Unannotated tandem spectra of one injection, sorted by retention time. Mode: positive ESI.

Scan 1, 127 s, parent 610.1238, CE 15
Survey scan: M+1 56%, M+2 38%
**5 to 30%** 610.123	579.573	454.886	415.998	401.951	400.946	400.937	391.037	358.029	357.036	356.046	356.034	355.734	307.195	284.983	283.021	282.022	268.972	267.971	264.770	248.739	222.063	147.055	113.867
**over 30%** 355.036	281.025	266.973	221.063

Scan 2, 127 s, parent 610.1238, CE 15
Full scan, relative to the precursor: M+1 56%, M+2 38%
**up to 5%** 473.057	456.234	400.935	351.918	311.269	268.974
**5 to 30%** 531.247	402.937	401.953	400.944	363.079	357.034	350.075	283.232	283.026	267.976	250.943	249.967	222.065	208.992	207.012	147.050	73.041
**over 30%** 356.035	355.037	281.023	266.972	221.062

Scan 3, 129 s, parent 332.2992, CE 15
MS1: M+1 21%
**over 30%** 332.302	329.083	312.991	310.353	305.148	297.112	293.106	260.915	242.256	241.251	234.067	206.211	205.993	180.117	161.122	159.046	152.064	150.081	131.062	130.864	124.078	122.974	111.069	101.863	91.048	75.070	71.926	64.011

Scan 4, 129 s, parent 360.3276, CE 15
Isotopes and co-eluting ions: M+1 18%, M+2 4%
**5 to 30%** 344.223	341.980	319.779	314.683	286.164	285.077	272.168	268.282	260.211	249.068	239.975	239.038	226.058	222.956	218.991	209.835	205.077	201.088	195.071	180.085	177.024	165.988	159.085
**over 30%** 360.323	343.983	268.275	91.046

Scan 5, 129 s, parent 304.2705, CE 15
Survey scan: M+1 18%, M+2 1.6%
**5 to 30%** 208.875	192.074	143.068
**over 30%** 289.203	286.954	264.990	253.994	250.945	249.300	249.101	206.986	204.993	152.057

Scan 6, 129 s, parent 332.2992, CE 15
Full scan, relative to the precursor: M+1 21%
**5 to 30%** 316.071	300.084	242.266	241.255	241.245	235.075	235.053	205.839	148.060	145.087	98.968
**over 30%** 332.302	273.216	204.963	189.090	133.066	98.965	77.033

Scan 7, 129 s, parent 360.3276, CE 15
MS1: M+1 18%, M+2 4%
**5 to 30%** 357.882	303.729	301.084	276.131	268.279	264.163	194.095	179.056	151.072	135.071	133.055	92.048	91.046
**over 30%** 360.331	342.984	334.133	333.886	320.978	315.323	268.272	263.082	227.049	226.086	180.082	151.861	133.089	108.031

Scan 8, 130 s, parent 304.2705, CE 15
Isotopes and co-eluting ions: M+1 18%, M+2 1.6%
**over 30%** 266.994	262.877	230.176	224.121	206.075	204.961

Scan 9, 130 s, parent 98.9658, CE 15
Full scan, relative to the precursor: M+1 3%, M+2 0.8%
**over 30%** 82.908	82.107	71.923	64.079	62.988	58.903

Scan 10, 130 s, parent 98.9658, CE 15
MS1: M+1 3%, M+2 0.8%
**over 30%** 66.192	64.693	61.931

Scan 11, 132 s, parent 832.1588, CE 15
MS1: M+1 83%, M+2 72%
**up to 5%** 431.045	341.978
**5 to 30%** 832.170	832.154	767.485	504.062	429.044	414.999	400.945	358.995	357.032	356.031	342.989	341.988	340.983	326.931	283.023	282.023	268.966	267.971	266.974	207.011	147.050	73.039
**over 30%** 356.038	355.037	281.025	221.063

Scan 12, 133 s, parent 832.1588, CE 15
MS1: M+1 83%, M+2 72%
**5 to 30%** 832.162	577.069	474.329	430.047	429.046	416.995	414.999	400.944	357.030	356.035	342.968	341.984	326.939	326.930	283.026	282.025	267.975	266.974	222.067	222.061	207.011	147.051	74.039	73.040
**over 30%** 355.037	340.986	281.024	221.063

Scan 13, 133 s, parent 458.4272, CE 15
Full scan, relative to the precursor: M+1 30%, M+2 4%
**up to 5%** 416.141	365.013	357.220	353.978	322.934	322.705	199.206	198.204	141.097	135.181	125.933	107.042	96.089	91.045	58.059
**5 to 30%** 367.375	213.221
**over 30%** 458.427	366.374	212.218

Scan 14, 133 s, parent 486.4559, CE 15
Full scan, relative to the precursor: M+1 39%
**up to 5%** 471.173	450.430	418.148	397.415	396.401	374.147	347.692	330.281	314.073	310.242	294.042	242.251	241.255	226.235	213.224	198.202	179.159	109.092	91.046	80.942
**5 to 30%** 395.406	240.244	212.216	87.117
**over 30%** 486.454	394.403

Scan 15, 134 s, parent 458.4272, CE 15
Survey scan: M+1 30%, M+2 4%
**up to 5%** 406.915	213.224	198.204	58.059
**5 to 30%** 367.376	212.217	91.045
**over 30%** 458.428	366.374

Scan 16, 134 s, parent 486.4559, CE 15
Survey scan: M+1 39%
**up to 5%** 462.374	452.477	426.835	397.412	372.138	365.114	335.335	311.106	296.306	224.802	218.099	212.210	198.203	187.091	145.091
**5 to 30%** 395.404	240.247	212.217
**over 30%** 486.456	394.402

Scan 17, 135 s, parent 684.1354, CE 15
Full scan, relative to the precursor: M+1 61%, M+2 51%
**up to 5%** 565.293	490.012	324.960
**5 to 30%** 548.150	432.050	431.054	431.041	430.045	400.942	357.037	356.041	355.040	355.032	342.981	324.953	281.024	268.969	264.998	208.011	147.052
**over 30%** 684.135	429.047	341.984	340.984	266.974	221.062	207.013	122.973

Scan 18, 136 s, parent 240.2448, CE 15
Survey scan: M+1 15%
**5 to 30%** 235.965	232.878	230.015	218.016	203.878	166.885	158.120	153.023	148.820	138.893	106.070	70.950
**over 30%** 240.243	212.028	205.827	186.207	166.091	158.967	155.893	155.097	135.069	98.966	91.047	88.948	72.999	56.940

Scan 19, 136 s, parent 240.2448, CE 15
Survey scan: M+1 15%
**5 to 30%** 233.202	224.176	224.086	216.142	210.209	209.787	206.012	202.983	193.046	175.147	172.220	165.038	149.813	137.083	100.102
**over 30%** 240.246	232.753	205.078	158.961	158.083	142.146	140.958

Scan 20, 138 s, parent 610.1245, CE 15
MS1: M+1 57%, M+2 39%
**up to 5%** 582.028	328.938
**5 to 30%** 543.391	537.865	512.468	448.228	400.952	400.944	384.922	358.036	357.042	357.031	356.045	356.037	326.935	282.028	281.026	268.974	267.969	239.072	221.062	207.012	149.048	147.053	73.040
**over 30%** 355.037	281.021	266.974

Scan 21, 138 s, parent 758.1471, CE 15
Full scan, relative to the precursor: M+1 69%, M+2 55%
**5 to 30%** 758.149	504.055	503.057	431.046	416.992	415.996	414.995	356.034	355.035	342.982	341.987	326.942	326.934	324.952	300.030	299.036	283.024	266.972	221.067	221.060	208.016	207.013	73.040
**over 30%** 429.046	340.985	282.026	281.024	147.051

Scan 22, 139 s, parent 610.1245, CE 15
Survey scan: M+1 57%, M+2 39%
**up to 5%** 282.021	223.057	205.029	177.097	132.021
**5 to 30%** 610.117	416.001	414.997	401.938	401.837	400.943	384.911	358.028	357.040	357.031	356.035	284.983	283.024	267.972	250.946	222.063	207.012	147.053	73.041
**over 30%** 355.035	281.024	266.972	221.064

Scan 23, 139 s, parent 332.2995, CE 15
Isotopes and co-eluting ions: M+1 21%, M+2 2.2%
**up to 5%** 92.049
**5 to 30%** 241.249	91.046
**over 30%** 332.299	240.245

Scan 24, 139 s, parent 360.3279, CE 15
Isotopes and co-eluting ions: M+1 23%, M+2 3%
**up to 5%** 323.287	270.283
**5 to 30%** 269.276	91.046
**over 30%** 360.328	268.274

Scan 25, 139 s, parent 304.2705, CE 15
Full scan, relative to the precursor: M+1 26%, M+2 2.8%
**up to 5%** 288.168	266.973	264.993	260.039	250.946	232.758	232.131	222.914	215.074	213.201	178.069	164.933	147.067	138.092	133.052	122.058	116.919	112.076	79.044	58.060
**5 to 30%** 120.068	90.985
**over 30%** 304.270	212.218	212.213	91.045

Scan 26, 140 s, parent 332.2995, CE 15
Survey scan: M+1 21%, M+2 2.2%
**up to 5%** 92.049
**5 to 30%** 241.249	91.046
**over 30%** 332.299	240.245

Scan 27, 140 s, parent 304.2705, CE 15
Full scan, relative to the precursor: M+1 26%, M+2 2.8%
**up to 5%** 283.017	264.303	250.949	250.942	226.874	223.092	222.915	221.175	213.224	205.003	202.982	198.057	196.956	184.815	178.943	145.109	142.961	116.918
**5 to 30%** 92.049	58.060
**over 30%** 304.270	212.216	91.046

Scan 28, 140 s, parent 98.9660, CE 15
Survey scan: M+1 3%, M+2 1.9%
**over 30%** 82.898	82.081	74.936	60.048	56.977

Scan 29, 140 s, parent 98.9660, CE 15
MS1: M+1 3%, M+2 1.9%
**over 30%** 68.645	56.738	53.042

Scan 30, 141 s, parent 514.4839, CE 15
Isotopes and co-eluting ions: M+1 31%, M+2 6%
**up to 5%** 509.135	460.222	454.916	441.282	425.433	425.045	424.442	410.404	352.074	306.049	268.279	260.715	256.101	241.254	241.247	226.229	184.188	115.045	91.047	58.058
**5 to 30%** 423.435	240.245
**over 30%** 514.484	422.431

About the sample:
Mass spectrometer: Waters SYNAPT G2-S
